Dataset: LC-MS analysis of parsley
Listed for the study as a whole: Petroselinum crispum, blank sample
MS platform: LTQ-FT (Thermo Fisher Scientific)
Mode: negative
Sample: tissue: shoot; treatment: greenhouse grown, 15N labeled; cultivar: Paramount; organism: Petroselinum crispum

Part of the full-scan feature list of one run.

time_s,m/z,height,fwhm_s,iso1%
1721,845.3661,1.0e4,21,-
1725,429.1408,3.1e4,18,-
1725,811.3225,1.4e4,25,-
1725,491.1396,1.3e4,21,-
1729,401.1664,8.1e4,18,17
1729,565.1800,5.2e4,14,-
1729,459.1718,4.5e4,18,22
1729,413.1668,3.6e4,33,16
1729,293.0879,2.6e4,22,-
1729,473.1877,2.2e4,18,20
1729,361.1189,2.2e4,18,-
1729,369.1403,1.4e4,41,-
1729,531.1921,1.2e4,31,-
1729,417.1394,1.2e4,48,-
1729,641.1771,1.2e4,22,-
1729,617.2082,1.1e4,46,-
1734,323.1348,5.9e4,33,14
1734,687.3128,1.3e4,33,-
1739,381.1766,1.5e5,21,16
1739,611.2184,4.5e4,23,24
1739,389.1081,4.1e4,18,-
1739,453.1963,3.9e4,21,20
1739,335.1711,1.4e4,42,-
1743,363.1661,1.0e5,35,16
1743,393.1769,4.7e4,25,15
1743,511.2022,3.2e4,33,20
1743,365.1226,2.2e4,21,-
1743,501.1826,1.5e4,38,-
1743,395.1037,1.2e4,20,-
1743,465.1962,1.0e4,34,-
1748,399.1507,1.4e5,19,16
1748,553.1767,6.9e4,48,24
1748,471.1717,4.8e4,24,18
1748,507.1716,4.5e4,25,21
1748,625.1968,2.8e4,24,28
1748,331.0672,2.7e4,20,17
1751,443.1774,5.2e4,39,18
1751,397.1717,4.2e4,43,13
1751,515.1964,1.6e4,25,-
1751,559.1334,1.3e4,37,32
